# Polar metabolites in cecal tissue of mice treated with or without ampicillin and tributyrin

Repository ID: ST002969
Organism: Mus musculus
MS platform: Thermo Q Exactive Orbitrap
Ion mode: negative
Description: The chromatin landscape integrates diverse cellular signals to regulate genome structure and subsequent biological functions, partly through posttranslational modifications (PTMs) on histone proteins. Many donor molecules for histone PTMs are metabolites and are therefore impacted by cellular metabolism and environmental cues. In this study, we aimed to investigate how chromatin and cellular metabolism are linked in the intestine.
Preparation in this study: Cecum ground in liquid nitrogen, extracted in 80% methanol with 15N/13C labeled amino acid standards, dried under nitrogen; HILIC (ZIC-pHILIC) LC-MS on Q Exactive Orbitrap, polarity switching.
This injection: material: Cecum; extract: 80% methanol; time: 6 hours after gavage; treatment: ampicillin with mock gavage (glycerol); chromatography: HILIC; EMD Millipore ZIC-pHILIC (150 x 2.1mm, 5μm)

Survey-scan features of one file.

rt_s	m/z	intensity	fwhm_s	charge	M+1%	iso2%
14	61.008	1.9e5	10	-	-	-
14	163.063	7.4e4	14	-	-	-
14	134.072	6.1e4	14	-	-	-
14	144.057	4.8e4	14	-	-	-
14	60.962	4.7e4	22	-	-	-
18	72.975	1.9e5	8	-	-	-
24	61.008	1.5e5	10	-	-	-
28	173.083	8.1e4	10	-	-	-
30	137.941	5.9e4	98	-	-	-
32	61.008	1.9e5	12	-	-	-
34	118.041	4.1e5	8	-	-	-
34	147.068	3.9e5	8	-	-	-
34	157.052	3.8e5	8	-	-	-
34	171.068	3.7e5	8	-	-	-
34	136.052	3.7e5	8	-	-	-
34	134.036	3.5e5	22	-	-	-
34	163.063	3.2e5	8	-	-	-
34	65.014	3.1e5	24	-	-	-
34	148.052	3.1e5	8	-	-	-
34	150.067	2.9e5	8	-	-	-
34	124.052	2.7e5	8	-	-	-
34	123.056	2.7e5	24	-	-	-
34	122.036	2.6e5	8	-	-	-
34	108.057	2.6e5	8	-	-	-
34	90.010	2.5e5	8	-	-	-
34	105.046	2.4e5	12	-	-	-
34	96.057	2.4e5	8	-	-	-
34	138.067	2.2e5	8	-	-	-
34	144.057	2.2e5	8	-	-	-
34	108.020	1.8e5	14	-	-	-
34	81.046	1.8e5	14	-	-	-
34	198.079	1.7e5	8	-	-	-
34	162.067	1.5e5	8	-	-	-
34	149.047	1.3e5	8	-	-	-
34	93.009	1.2e5	14	-	-	-
34	121.041	9.7e4	12	-	-	-
34	160.052	9.3e4	8	-	-	-
34	97.041	8.8e4	14	-	-	-
34	98.036	8.6e4	22	-	-	-
34	94.005	8.5e4	16	-	-	-
34	164.047	8.1e4	8	-	-	-
34	158.072	8.1e4	6	-	-	-
34	119.036	7.8e4	6	-	-	-
34	117.020	7.5e4	8	-	-	-
34	191.057	6.9e4	8	-	-	-
34	147.031	6.8e4	8	-	-	-
34	150.031	5.9e4	18	-	-	-
34	100.041	5.1e4	32	-	-	-
34	127.051	5.0e4	57	-	-	-
34	140.047	4.7e4	22	-	-	-
34	139.051	4.4e4	24	-	-	-
36	68.014	1.9e5	30	-	-	-
38	60.978	1.7e5	10	-	-	-
40	116.934	4.8e4	12	-	-	-
42	186.078	2.4e5	8	-	-	-
42	159.068	2.4e5	8	-	-	-
42	171.068	2.3e5	8	-	-	-
42	163.063	2.1e5	8	-	-	-
42	60.977	1.6e5	12	-	-	-
42	162.067	9.9e4	8	-	-	-
42	189.078	8.3e4	6	-	-	-
42	123.020	6.2e4	12	-	-	-
42	185.083	4.6e4	8	-	-	-
44	72.982	1.9e5	8	-	-	-
50	91.030	1.4e5	12	-	-	-
50	60.978	1.4e5	10	-	-	-
50	131.036	5.3e4	8	-	-	-
52	60.931	5.8e4	12	-	-	-
52	80.012	5.1e4	65	-	-	-
58	121.030	1.2e5	28	-	-	-
60	61.008	1.7e5	8	-	-	-
60	69.009	1.1e5	8	-	-	-
60	93.010	6.3e4	8	-	-	-
60	116.960	4.9e4	93	-	-	-
62	60.978	1.7e5	10	-	-	-
64	61.008	9.4e4	6	-	-	-
65	72.986	1.9e5	10	-	-	-
69	61.009	1.6e5	14	-	-	-
69	60.978	1.4e5	6	-	-	-
69	116.072	8.1e4	79	-	-	-
69	93.009	6.4e4	8	-	-	-
71	121.030	1.3e5	18	-	-	-
75	91.030	3.1e5	38	-	-	-
75	68.014	2.9e5	36	-	-	-
75	65.014	2.9e5	36	-	-	-
75	66.010	1.2e5	22	-	-	-
75	122.036	1.1e5	36	-	-	-
75	105.046	1.0e5	66	-	-	-
75	149.047	6.4e4	14	-	-	-
75	67.030	5.6e4	26	-	-	-
77	84.029	7.4e4	58	-	-	-
79	128.010	2.6e5	75	-	-	-
83	65.998	3.1e5	36	-	-	-
83	72.989	1.6e5	6	-	-	-
83	60.978	1.4e5	8	-	-	-
83	72.993	5.6e4	26	-	-	-
85	93.010	7.7e4	8	-	-	-
85	104.026	7.3e4	20	-	-	-
85	116.025	5.6e4	41	-	-	-
85	135.031	5.0e4	30	-	-	-
